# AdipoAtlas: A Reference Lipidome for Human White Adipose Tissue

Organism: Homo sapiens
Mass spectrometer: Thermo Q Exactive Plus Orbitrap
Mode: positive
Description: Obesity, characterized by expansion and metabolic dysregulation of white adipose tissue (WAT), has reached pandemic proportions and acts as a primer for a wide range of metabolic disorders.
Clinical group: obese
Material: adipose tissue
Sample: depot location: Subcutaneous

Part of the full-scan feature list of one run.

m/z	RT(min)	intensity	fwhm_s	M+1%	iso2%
214.085	42.46	2.4e6	13	-	-
141.001	42.53	9.0e6	11	-	-
149.023	42.53	3.5e6	11	-	-
105.954	42.53	2.8e6	11	-	-
214.084	42.53	2.6e6	7	-	-
158.027	42.53	3.1e7	11	7	5
146.980	42.53	1.0e7	16	5	-
103.956	42.53	5.8e6	8	-	-
144.982	42.54	2.2e7	6	-	-
105.954	42.55	2.4e6	4	-	-
177.055	42.55	2.1e6	7	-	-
141.001	42.59	9.2e6	21	-	-
144.982	42.59	2.1e7	2	-	-
226.952	42.60	4.4e6	11	-	-
214.095	42.60	2.6e6	21	9	-
149.023	42.61	3.3e6	3	-	-
105.954	42.61	2.5e6	5	-	-
103.132	42.62	8.4e6	3	-	-
105.954	42.66	2.5e6	4	-	-
212.074	42.66	2.3e6	7	-	-
103.956	42.66	5.7e6	6	-	-
159.031	42.66	2.1e6	13	-	-
144.982	42.67	2.2e7	6	-	-
226.952	42.68	4.1e6	12	-	-
214.085	42.68	2.4e6	16	-	-
158.027	42.70	3.0e7	16	-	-
103.132	42.70	8.6e6	4	-	-
146.980	42.74	1.0e7	18	-	-
103.956	42.74	5.9e6	4	3	-
177.055	42.74	2.2e6	9	-	-
149.023	42.75	3.3e6	8	-	-
100.076	42.77	4.7e6	16	-	-
144.982	42.78	2.1e7	3	-	-
105.954	42.78	2.5e6	3	-	-
214.085	42.78	2.4e6	8	-	-
177.055	42.79	2.0e6	5	-	-
103.956	42.84	5.5e6	8	-	-
145.017	42.85	2.4e6	13	-	-
149.023	42.85	3.2e6	6	-	-
105.954	42.86	2.5e6	6	-	-
212.074	42.87	2.6e6	78	-	-
214.085	42.87	2.2e6	6	-	-
164.013	42.92	3.5e6	34	-	-
159.011	42.92	3.0e6	117	-	-
149.024	42.93	3.2e6	5	-	-
146.980	42.94	1.0e7	5	-	-
103.956	42.94	5.6e6	7	-	-
158.027	42.96	2.8e7	2	-	-
141.001	42.97	9.1e6	6	-	-
100.076	42.97	4.8e6	10	-	-
226.952	42.97	4.3e6	34	-	-
149.023	42.97	3.2e6	3	-	-
214.084	42.97	2.5e6	13	-	-
105.954	42.97	2.8e6	6	-	-
177.055	42.97	2.2e6	8	-	-
103.956	43.01	4.8e6	2	-	-
149.023	43.04	3.3e6	5	-	-
105.954	43.04	2.7e6	4	-	-
214.085	43.04	2.4e6	7	-	-
214.085	43.07	2.2e6	6	-	-
144.982	43.08	2.3e7	5	-	-
103.956	43.08	5.6e6	6	-	-
100.076	43.09	4.7e6	4	-	-
214.095	43.10	2.7e6	18	9	-
141.001	43.11	9.1e6	7	-	-
214.084	43.12	2.2e6	8	-	-
103.956	43.14	5.3e6	4	-	-
145.017	43.14	2.7e6	36	-	-
100.076	43.15	4.9e6	6	-	-
149.023	43.15	3.3e6	4	-	-
177.055	43.16	2.2e6	10	-	-
214.084	43.18	2.5e6	5	-	-
159.031	43.18	2.1e6	32	-	-
146.980	43.20	1.0e7	16	-	-
103.956	43.20	5.1e6	3	-	-
177.055	43.20	2.0e6	4	-	-
164.013	43.21	3.3e6	51	-	-
100.076	43.24	4.8e6	3	-	-
214.095	43.24	2.0e6	5	-	-
158.027	43.26	3.0e7	7	-	-
144.982	43.26	2.2e7	5	-	-
141.001	43.26	9.3e6	4	-	-
103.956	43.26	5.8e6	8	-	-
149.023	43.26	3.6e6	15	-	-
100.076	43.27	4.5e6	2	-	-
214.085	43.30	2.8e6	5	-	-
214.095	43.30	2.2e6	8	-	-
100.076	43.32	4.5e6	8	-	-
214.095	43.39	2.4e6	8	-	-
158.027	43.40	3.0e7	7	6	5
144.982	43.40	2.3e7	10	-	-
141.001	43.40	9.2e6	12	-	-
103.956	43.40	5.5e6	5	-	-
105.954	43.41	2.7e6	29	-	-
214.085	43.41	2.3e6	7	-	-
198.185	43.42	1.7e7	81	-	-
177.055	43.42	2.2e6	15	-	-
149.024	43.43	3.4e6	5	-	-
214.085	43.44	2.5e6	12	-	-
103.956	43.45	5.4e6	4	-	-
226.952	43.45	4.4e6	40	-	-
214.085	43.46	2.7e6	3	-	-
100.076	43.49	4.8e6	9	-	-
103.132	43.50	8.3e6	2	-	-
158.027	43.51	2.9e7	4	-	-
103.956	43.51	5.7e6	3	-	-
149.023	43.54	3.4e6	8	-	-
103.956	43.55	5.7e6	5	-	-
214.095	43.55	2.8e6	20	-	-
144.982	43.57	2.1e7	3	-	-
100.076	43.58	4.9e6	7	-	-
141.001	43.60	9.1e6	8	-	-
103.956	43.63	5.5e6	4	-	-
177.055	43.65	2.3e6	10	-	-
158.027	43.66	2.8e7	8	-	-
141.001	43.66	8.3e6	3	-	-
149.023	43.66	3.2e6	6	-	-
145.017	43.68	2.4e6	12	-	-
105.954	43.68	2.3e6	3	-	-
214.084	43.69	2.2e6	8	-	-
103.956	43.70	5.4e6	2	-	-
146.980	43.73	1.1e7	37	-	-
214.085	43.74	2.6e6	9	-	-
158.027	43.75	2.9e7	4	-	-
149.024	43.75	3.6e6	2	-	-
100.076	43.77	4.9e6	13	-	-
177.055	43.78	2.0e6	8	-	-
144.982	43.79	2.3e7	4	-	-
105.954	43.80	2.7e6	12	-	-
164.013	43.81	3.3e6	5	-	-
141.001	43.82	8.9e6	9	-	-
149.023	43.82	3.4e6	2	-	-
214.085	43.82	2.5e6	13	-	-
198.185	43.87	1.7e7	75	-	-
145.017	43.88	2.4e6	16	-	-
103.956	43.89	5.8e6	7	-	-
149.023	43.90	3.3e6	10	-	-
100.076	43.91	4.7e6	9	-	-
214.095	43.91	2.5e6	15	-	-
144.982	43.93	2.3e7	4	-	-
146.980	43.93	1.1e7	9	-	-
141.001	43.93	9.3e6	7	-	-
103.956	43.93	5.9e6	4	-	-
164.013	43.94	2.8e6	6	-	-
102.128	44.03	1.1e8	3	-	-
141.000	44.04	8.8e6	4	-	-
212.074	44.05	2.3e6	6	-	-
177.055	44.05	2.2e6	12	-	-
149.023	44.07	3.6e6	4	-	-
214.085	44.07	2.5e6	18	-	-
141.001	44.08	9.4e6	8	-	-
158.027	44.09	3.1e7	2	7	5
146.980	44.09	1.0e7	3	-	-
105.954	44.09	2.8e6	8	-	-
214.095	44.09	2.5e6	9	-	-
144.982	44.10	2.3e7	7	-	-
214.084	44.12	2.2e6	6	-	-
144.982	44.13	2.3e7	5	-	-
149.023	44.16	3.3e6	9	-	-
214.084	44.16	2.4e6	11	-	-
105.954	44.17	2.8e6	3	-	-
100.076	44.18	4.8e6	9	-	-
159.011	44.18	2.8e6	12	-	-
146.980	44.19	1.1e7	12	-	-
103.956	44.19	6.0e6	12	-	-
214.095	44.20	2.3e6	6	-	-
177.055	44.20	2.3e6	6	-	-
144.982	44.21	2.3e7	5	-	-
226.952	44.22	4.4e6	27	-	-
177.055	44.25	2.1e6	29	-	-
214.085	44.25	2.1e6	8	-	-
145.017	44.26	2.7e6	8	-	-
158.027	44.28	2.9e7	4	-	-
144.982	44.29	2.3e7	5	-	-
149.023	44.31	3.1e6	4	-	-
103.956	44.33	5.9e6	7	-	-
141.001	44.34	8.9e6	7	-	-
100.076	44.34	4.7e6	5	-	-
149.023	44.34	3.2e6	3	-	-
146.980	44.35	1.1e7	20	-	-
159.011	44.38	2.6e6	18	-	-
141.001	44.39	8.2e6	3	-	-
144.982	44.40	2.2e7	8	-	-
212.074	44.42	2.4e6	36	-	-
158.027	44.43	2.9e7	6	-	-
149.023	44.43	3.3e6	3	-	-
100.076	44.44	4.5e6	4	-	-
214.095	44.44	2.5e6	34	-	-
214.085	44.47	2.3e6	11	-	-
158.027	44.50	2.5e7	3	-	-
145.017	44.50	2.6e6	39	-	-
141.000	44.52	8.5e6	3	-	-
214.084	44.53	2.8e6	7	-	-
125.987	44.54	2.1e6	12	-	-
105.954	44.56	2.3e6	2	-	-
103.956	44.57	5.3e6	5	-	-
100.076	44.57	4.5e6	3	-	-
149.023	44.57	3.5e6	13	-	-
158.027	44.58	2.8e7	3	-	-
141.000	44.58	8.7e6	7	-	-
